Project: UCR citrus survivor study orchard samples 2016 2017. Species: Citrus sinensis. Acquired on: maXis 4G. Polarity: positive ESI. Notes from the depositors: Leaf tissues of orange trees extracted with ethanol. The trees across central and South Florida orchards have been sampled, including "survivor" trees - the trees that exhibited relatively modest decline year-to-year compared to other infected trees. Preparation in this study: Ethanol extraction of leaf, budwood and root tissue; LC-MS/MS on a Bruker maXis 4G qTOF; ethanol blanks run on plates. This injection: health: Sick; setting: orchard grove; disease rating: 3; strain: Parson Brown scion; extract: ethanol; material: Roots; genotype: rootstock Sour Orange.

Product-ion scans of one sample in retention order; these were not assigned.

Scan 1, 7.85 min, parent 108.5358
- MAJOR, >30%: 105.017, 99.978, 98.016, 96.012, 95.032, 77.998

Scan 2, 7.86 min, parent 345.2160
- MODERATE, 5-30%: 330.084, 308.895, 251.078, 242.062, 234.095, 233.090, 229.079, 190.049, 105.023
- MAJOR, >30%: 345.220

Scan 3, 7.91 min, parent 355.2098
- MAJOR, >30%: 332.702, 324.104, 272.151, 245.142, 235.137, 233.068, 187.149, 161.141, 159.031, 112.986

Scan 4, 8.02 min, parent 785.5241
- MODERATE, 5-30%: 785.523, 481.283, 380.219, 361.203, 279.112, 235.084, 217.075, 195.055, 177.044
- MAJOR, >30%: 379.216

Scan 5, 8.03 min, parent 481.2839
- MAJOR, >30%: 379.218, 361.203, 337.276, 317.104, 279.116, 233.047, 203.178, 195.054, 177.041, 163.145

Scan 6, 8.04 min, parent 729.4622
- MODERATE, 5-30%: 729.463, 481.286, 380.219, 361.205, 235.085, 217.074, 195.053, 177.044, 163.149
- MAJOR, >30%: 379.214

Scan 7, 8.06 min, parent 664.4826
- MINOR, <5%: 221.191, 107.085
- MODERATE, 5-30%: 379.215, 346.243, 243.171, 203.179, 163.147, 125.056, 81.031
- MAJOR, >30%: 345.240

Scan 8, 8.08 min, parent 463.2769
- MINOR, <5%: 340.892, 195.055, 183.045, 81.070
- MODERATE, 5-30%: 380.219, 379.216, 361.202, 338.278, 177.035
- MAJOR, >30%: 337.276

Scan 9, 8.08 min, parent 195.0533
- MODERATE, 5-30%: 184.054, 182.044, 161.195, 156.962, 138.035, 135.043
- MAJOR, >30%: 193.056, 179.046, 170.040, 161.036

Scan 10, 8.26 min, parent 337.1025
- MODERATE, 5-30%: 307.853, 306.201, 294.693, 262.131, 234.153, 208.030, 201.045, 144.090
- MAJOR, >30%: 337.107, 324.108

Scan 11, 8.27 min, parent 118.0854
- MODERATE, 5-30%: 102.956
- MAJOR, >30%: 118.086

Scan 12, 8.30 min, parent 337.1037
- MODERATE, 5-30%: 305.892, 305.350, 304.691, 302.365, 278.914, 233.080, 230.094, 229.089, 196.059
- MAJOR, >30%: 337.106

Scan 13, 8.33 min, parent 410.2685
- MODERATE, 5-30%: 405.114, 388.894, 248.125, 220.176, 181.067, 164.072, 122.034, 121.028
- MAJOR, >30%: 410.269, 180.066

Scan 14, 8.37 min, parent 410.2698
- MODERATE, 5-30%: 405.128, 369.370, 368.886, 367.692, 354.876, 328.765, 248.135, 165.071
- MAJOR, >30%: 410.268, 180.066

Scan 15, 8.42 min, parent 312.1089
- MAJOR, >30%: 291.083, 280.089, 270.319, 260.921, 258.088, 257.950, 257.087, 229.088, 215.032, 157.005

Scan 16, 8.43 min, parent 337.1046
- MODERATE, 5-30%: 324.677, 319.279, 311.075, 304.911, 282.112, 241.075, 232.933, 214.035, 163.143
- MAJOR, >30%: 337.106

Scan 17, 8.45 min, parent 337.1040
- MODERATE, 5-30%: 319.281, 318.913, 317.158, 312.944, 304.159, 160.089, 156.886, 133.095, 89.057
- MAJOR, >30%: 337.105

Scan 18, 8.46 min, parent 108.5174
- MODERATE, 5-30%: 96.135
- MAJOR, >30%: 96.014, 87.005

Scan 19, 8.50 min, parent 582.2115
- MODERATE, 5-30%: 351.246, 299.082, 298.073, 241.082
- MAJOR, >30%: 582.212, 526.150, 515.159, 514.155, 287.076, 286.073

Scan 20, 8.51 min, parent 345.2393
- MODERATE, 5-30%: 340.035, 307.120, 304.056, 294.058, 291.103, 265.937, 257.008, 243.169, 125.057
- MAJOR, >30%: 345.238

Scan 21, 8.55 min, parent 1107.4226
- MINOR, <5%: 557.217, 339.105, 311.108
- MODERATE, 5-30%: 556.220, 338.101, 310.108
- MAJOR, >30%: 555.221, 554.217

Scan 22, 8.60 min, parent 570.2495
- MINOR, <5%: 503.200, 355.132, 310.108, 282.072, 268.072
- MODERATE, 5-30%: 502.191, 354.131, 326.137, 286.072
- MAJOR, >30%: 570.248

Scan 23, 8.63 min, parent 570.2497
- MODERATE, 5-30%: 568.228, 484.339, 345.237, 344.227, 343.223, 327.120, 241.042, 225.040, 212.926
- MAJOR, >30%: 570.250

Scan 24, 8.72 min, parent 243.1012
- MODERATE, 5-30%: 240.940, 228.078, 211.078, 203.184, 202.896, 188.067, 187.038, 142.964
- MAJOR, >30%: 243.098, 189.055

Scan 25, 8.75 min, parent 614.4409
- MINOR, <5%: 417.324, 295.233, 203.181, 147.127, 147.114, 109.103
- MODERATE, 5-30%: 201.161, 135.120, 89.060
- MAJOR, >30%: 614.444

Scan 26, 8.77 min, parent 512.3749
- MODERATE, 5-30%: 489.253, 471.225, 453.356, 435.321, 422.158, 417.318, 415.874, 331.378, 309.320
- MAJOR, >30%: 512.372

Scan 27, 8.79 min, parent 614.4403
- MODERATE, 5-30%: 581.614, 524.888, 435.329, 217.158, 194.070, 177.094, 173.136, 149.134, 133.104
- MAJOR, >30%: 614.440

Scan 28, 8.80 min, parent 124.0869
- MODERATE, 5-30%: 114.970
- MAJOR, >30%: 124.086

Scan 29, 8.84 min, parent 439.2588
- MINOR, <5%: 419.193
- MODERATE, 5-30%: 418.687, 418.188, 416.431, 410.187, 409.687, 403.188, 400.169, 325.148
- MAJOR, >30%: 409.184

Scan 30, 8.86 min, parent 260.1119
- MODERATE, 5-30%: 249.105, 246.101, 238.105, 227.066, 219.085, 189.051
- MAJOR, >30%: 237.099, 229.048, 228.093, 217.046

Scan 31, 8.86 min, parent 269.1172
- MODERATE, 5-30%: 260.116, 249.114, 219.088, 216.075, 213.750, 209.065, 207.068, 187.070
- MAJOR, >30%: 237.095, 228.091

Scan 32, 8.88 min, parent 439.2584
- MODERATE, 5-30%: 418.193, 403.189, 395.238, 342.130, 342.102, 333.132, 235.083
- MAJOR, >30%: 409.689, 409.188, 337.206

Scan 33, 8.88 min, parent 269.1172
- MODERATE, 5-30%: 260.115, 246.100, 219.085, 216.076, 201.067, 188.079, 185.134, 156.926
- MAJOR, >30%: 237.097, 228.091

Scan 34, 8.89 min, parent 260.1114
- MODERATE, 5-30%: 227.070
- MAJOR, >30%: 260.109, 246.060, 243.073, 229.046, 217.084, 217.047, 215.037, 200.059, 189.053

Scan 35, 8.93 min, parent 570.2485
- MINOR, <5%: 502.185, 327.143, 324.087, 298.069, 286.071, 283.084
- MODERATE, 5-30%: 355.136, 354.133, 326.138
- MAJOR, >30%: 570.249

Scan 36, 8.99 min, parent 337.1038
- MODERATE, 5-30%: 330.915, 319.147, 318.197, 317.389, 316.027, 299.891, 275.918, 223.082, 111.118
- MAJOR, >30%: 337.101

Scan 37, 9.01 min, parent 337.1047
- MODERATE, 5-30%: 335.207, 326.965, 317.675, 308.904, 308.090, 277.886, 231.064, 223.077, 197.073
- MAJOR, >30%: 337.105

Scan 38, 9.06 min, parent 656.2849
- MODERATE, 5-30%: 555.216, 453.448, 339.103, 310.107, 274.071, 121.026
- MAJOR, >30%: 656.288, 654.262, 554.215, 338.099

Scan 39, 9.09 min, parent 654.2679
- MINOR, <5%: 554.209, 267.053
- MODERATE, 5-30%: 571.216, 570.215, 339.109, 311.110, 310.104, 121.028
- MAJOR, >30%: 654.272, 338.103

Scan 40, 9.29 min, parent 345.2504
- MODERATE, 5-30%: 345.252, 328.898, 308.063, 300.104, 291.905, 266.985, 200.061, 163.075
- MAJOR, >30%: 308.099, 183.112

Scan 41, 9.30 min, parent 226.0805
- MODERATE, 5-30%: 218.873, 160.010, 117.978, 90.977
- MAJOR, >30%: 213.052, 212.072, 203.064, 184.042, 175.039, 131.005

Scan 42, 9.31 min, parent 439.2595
- MINOR, <5%: 386.660, 359.141, 353.140, 334.119
- MODERATE, 5-30%: 375.675, 375.148, 332.120, 313.146
- MAJOR, >30%: 350.128, 341.124

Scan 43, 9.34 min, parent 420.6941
- MODERATE, 5-30%: 363.700, 342.131, 313.154, 312.110
- MAJOR, >30%: 419.166, 359.132, 350.123, 341.125, 332.128, 189.058

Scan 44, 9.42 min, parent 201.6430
- MODERATE, 5-30%: 187.791, 184.065, 182.962, 177.969, 128.060
- MAJOR, >30%: 190.139, 188.132, 179.139, 178.830, 119.084

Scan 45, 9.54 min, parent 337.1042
- MODERATE, 5-30%: 323.283, 307.161, 295.154, 290.889, 251.097, 247.058, 244.912, 229.088, 85.066
- MAJOR, >30%: 337.104

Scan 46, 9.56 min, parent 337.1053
- MODERATE, 5-30%: 331.118, 319.196, 287.871, 281.078, 189.006, 177.895, 175.032, 165.000, 153.026
- MAJOR, >30%: 337.103

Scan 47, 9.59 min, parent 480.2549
- MODERATE, 5-30%: 425.196, 253.178, 214.059, 184.111, 181.090, 175.044
- MAJOR, >30%: 480.251, 424.187, 252.173, 196.111

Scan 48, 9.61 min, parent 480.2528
- MODERATE, 5-30%: 304.106, 253.179, 251.072, 206.093, 198.127
- MAJOR, >30%: 480.257, 424.188, 252.177, 196.115, 181.092

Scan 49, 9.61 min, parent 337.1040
- MODERATE, 5-30%: 334.175, 331.869, 328.100, 311.974, 295.986, 288.906, 211.171, 198.941, 152.094
- MAJOR, >30%: 337.106

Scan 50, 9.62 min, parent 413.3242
- MODERATE, 5-30%: 397.071, 387.889, 380.444, 370.883, 358.682, 342.906, 299.903, 256.026, 237.025
- MAJOR, >30%: 413.322

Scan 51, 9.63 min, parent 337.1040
- MODERATE, 5-30%: 328.880, 305.913, 270.933, 265.874, 258.943, 249.100, 240.936, 218.947, 191.008
- MAJOR, >30%: 337.105

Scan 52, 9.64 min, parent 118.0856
- MODERATE, 5-30%: 76.931
- MAJOR, >30%: 118.086

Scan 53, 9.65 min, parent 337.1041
- MODERATE, 5-30%: 334.896, 331.215, 325.871, 308.905, 307.102, 294.022, 274.882, 265.995, 216.161
- MAJOR, >30%: 337.103

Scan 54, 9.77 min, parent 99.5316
- MAJOR, >30%: 97.028, 97.010, 88.006, 78.007

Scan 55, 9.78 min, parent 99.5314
- MAJOR, >30%: 98.007, 97.010, 88.027, 88.008

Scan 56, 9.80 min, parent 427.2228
- MODERATE, 5-30%: 337.182, 333.285, 318.123, 288.921, 270.122, 244.102, 201.169, 132.984, 123.121
- MAJOR, >30%: 427.225

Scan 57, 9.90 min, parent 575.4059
- MAJOR, >30%: 519.874, 519.367, 518.859, 437.318, 340.261, 324.227, 227.172, 199.178, 183.151, 86.096

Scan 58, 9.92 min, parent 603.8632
- MODERATE, 5-30%: 601.873, 235.134
- MAJOR, >30%: 515.259, 509.267, 481.271, 420.252, 284.152, 250.158, 250.118, 86.096

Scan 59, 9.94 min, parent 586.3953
- MODERATE, 5-30%: 583.244, 578.371, 575.389, 572.909, 572.392, 481.330, 382.265, 183.138
- MAJOR, >30%: 586.389, 86.095

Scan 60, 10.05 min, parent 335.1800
- MODERATE, 5-30%: 317.213, 313.201, 295.196, 287.170, 261.058, 241.214, 179.179
- MAJOR, >30%: 335.178, 331.213, 203.020

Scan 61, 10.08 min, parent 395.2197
- MODERATE, 5-30%: 375.194, 369.197, 351.191, 331.220, 313.212, 189.004
- MAJOR, >30%: 374.206, 372.204, 367.199, 174.988

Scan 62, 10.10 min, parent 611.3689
- MINOR, <5%: 597.356, 484.287, 392.181, 371.205, 367.215, 354.701, 147.119
- MODERATE, 5-30%: 410.748, 313.206
- MAJOR, >30%: 611.371

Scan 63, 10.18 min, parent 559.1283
- MINOR, <5%: 516.722, 383.354, 374.092, 373.100, 372.097, 303.024, 289.036, 225.046, 223.064
- MAJOR, >30%: 559.130

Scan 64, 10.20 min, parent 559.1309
- MINOR, <5%: 374.098, 373.100, 372.107, 371.100, 358.067, 357.069, 227.036, 226.048, 223.062
- MAJOR, >30%: 559.131

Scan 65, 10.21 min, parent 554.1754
- MODERATE, 5-30%: 299.064, 283.029, 281.051
- MAJOR, >30%: 372.098, 371.099, 355.071, 285.013, 225.041, 224.062, 223.063

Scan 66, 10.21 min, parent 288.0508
- MODERATE, 5-30%: 286.302, 282.027, 281.006, 275.074, 251.039, 223.015, 169.038, 133.028, 118.966
- MAJOR, >30%: 288.052

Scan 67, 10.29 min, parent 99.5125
- MODERATE, 5-30%: 98.009
- MAJOR, >30%: 97.009, 88.021, 88.004, 79.001

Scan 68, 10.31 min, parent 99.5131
- MODERATE, 5-30%: 97.069, 97.029, 94.943, 88.006, 87.005
- MAJOR, >30%: 97.009

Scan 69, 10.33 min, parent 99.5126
- MODERATE, 5-30%: 98.010, 88.021
- MAJOR, >30%: 99.511, 97.014

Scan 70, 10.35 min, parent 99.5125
- MODERATE, 5-30%: 97.029, 88.004
- MAJOR, >30%: 97.011, 88.024

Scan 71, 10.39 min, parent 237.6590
- MODERATE, 5-30%: 219.166, 195.135, 192.914, 167.023, 149.011, 82.074
- MAJOR, >30%: 226.150, 217.145, 208.139, 131.003

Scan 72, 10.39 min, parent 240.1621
- MODERATE, 5-30%: 238.154, 226.112, 152.997, 103.018, 81.070
- MAJOR, >30%: 226.150, 217.146, 167.021, 149.012, 131.002

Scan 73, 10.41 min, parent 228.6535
- MODERATE, 5-30%: 213.055, 204.963, 181.977, 173.094, 173.057, 159.046, 149.008
- MAJOR, >30%: 214.066, 187.041, 175.040

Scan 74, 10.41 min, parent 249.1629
- MODERATE, 5-30%: 231.025, 191.992, 177.981, 166.986, 145.974, 123.119, 81.061
- MAJOR, >30%: 190.002, 187.002, 137.962

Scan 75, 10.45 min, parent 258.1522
- MODERATE, 5-30%: 252.946, 228.034, 217.050, 201.054
- MAJOR, >30%: 256.272, 229.046, 226.149, 217.148, 149.012, 131.002

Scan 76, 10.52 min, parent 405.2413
- MINOR, <5%: 321.145, 212.076, 203.824, 121.104
- MODERATE, 5-30%: 244.102, 227.072, 225.088, 211.079
- MAJOR, >30%: 405.243, 243.102

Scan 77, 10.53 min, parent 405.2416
- MINOR, <5%: 235.767, 211.131, 185.069
- MODERATE, 5-30%: 373.210, 348.366, 244.106, 228.070, 227.068
- MAJOR, >30%: 405.243, 243.102

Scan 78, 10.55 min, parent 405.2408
- MODERATE, 5-30%: 374.280, 352.144, 346.079, 322.161, 288.905, 234.022, 189.056, 170.917
- MAJOR, >30%: 405.242, 243.098

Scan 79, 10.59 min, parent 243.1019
- MODERATE, 5-30%: 215.094, 213.051, 203.911, 201.059, 197.061, 187.036, 121.063
- MAJOR, >30%: 243.098, 189.054, 131.051

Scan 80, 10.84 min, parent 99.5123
- MODERATE, 5-30%: 89.000
- MAJOR, >30%: 98.010, 97.009, 88.002

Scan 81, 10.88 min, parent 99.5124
- MAJOR, >30%: 98.008, 97.008, 88.010, 87.994

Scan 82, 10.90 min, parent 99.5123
- MODERATE, 5-30%: 96.962, 96.009, 88.023, 79.999, 78.999
- MAJOR, >30%: 97.010, 88.005

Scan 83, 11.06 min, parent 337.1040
- MODERATE, 5-30%: 335.202, 298.324, 293.109, 249.078, 229.080, 223.090, 221.034, 200.859, 167.032
- MAJOR, >30%: 337.103

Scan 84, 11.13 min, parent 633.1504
- MINOR, <5%: 372.101, 357.066, 356.073, 301.064, 251.160, 250.160, 227.042, 225.047
- MODERATE, 5-30%: 373.102
- MAJOR, >30%: 633.152

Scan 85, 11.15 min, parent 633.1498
- MINOR, <5%: 447.117, 373.102, 372.097, 357.062, 356.068, 287.004, 225.044, 224.063, 223.054
- MAJOR, >30%: 633.152

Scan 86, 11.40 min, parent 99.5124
- MODERATE, 5-30%: 97.105, 97.052, 96.979
- MAJOR, >30%: 98.007, 97.012, 88.004

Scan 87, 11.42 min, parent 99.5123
- MODERATE, 5-30%: 98.011, 96.028, 94.942, 82.065
- MAJOR, >30%: 97.009

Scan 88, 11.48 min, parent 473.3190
- MODERATE, 5-30%: 418.254, 417.258, 362.200, 250.072, 249.067, 173.036, 147.115
- MAJOR, >30%: 473.316, 361.191, 305.126

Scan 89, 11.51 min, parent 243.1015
- MODERATE, 5-30%: 240.870, 235.909, 201.055, 198.003, 187.042, 183.082, 107.967, 90.979, 86.034
- MAJOR, >30%: 243.098

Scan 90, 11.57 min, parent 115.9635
- MINOR, <5%: 76.928
- MODERATE, 5-30%: 99.043, 92.948, 75.945
- MAJOR, >30%: 115.964, 74.938

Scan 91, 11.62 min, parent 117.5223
- MAJOR, >30%: 115.965, 94.943, 76.933

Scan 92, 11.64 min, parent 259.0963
- MODERATE, 5-30%: 253.899, 244.076, 231.096, 229.045, 217.046, 216.075, 205.045, 189.050, 118.046
- MAJOR, >30%: 259.093

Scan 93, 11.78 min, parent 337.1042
- MODERATE, 5-30%: 329.895, 308.927, 293.075, 290.838, 282.079, 281.136, 254.838, 211.132, 132.975
- MAJOR, >30%: 337.099

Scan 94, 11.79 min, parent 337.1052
- MODERATE, 5-30%: 335.215, 335.168, 320.872, 299.110, 291.352, 279.306, 272.867, 135.008, 117.957
- MAJOR, >30%: 337.105

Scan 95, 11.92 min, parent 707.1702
- MINOR, <5%: 373.061, 299.072, 286.810, 239.092, 223.147, 203.127, 184.079
- MODERATE, 5-30%: 705.541, 361.029
- MAJOR, >30%: 707.170

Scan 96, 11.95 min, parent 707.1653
- MINOR, <5%: 565.483, 447.116, 430.101, 371.094, 360.040, 301.051, 225.047
- MODERATE, 5-30%: 223.059, 87.044
- MAJOR, >30%: 707.171

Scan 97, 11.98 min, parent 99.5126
- MODERATE, 5-30%: 88.004
- MAJOR, >30%: 98.003, 97.011, 79.998

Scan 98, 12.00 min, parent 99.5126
- MODERATE, 5-30%: 98.007, 89.005
- MAJOR, >30%: 97.010

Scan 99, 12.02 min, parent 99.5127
- MAJOR, >30%: 97.008, 96.997, 82.068, 74.938

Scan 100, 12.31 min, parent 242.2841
- MODERATE, 5-30%: 233.893, 218.036, 213.054, 202.016, 190.056, 175.001, 161.063, 133.973, 116.982
- MAJOR, >30%: 242.281
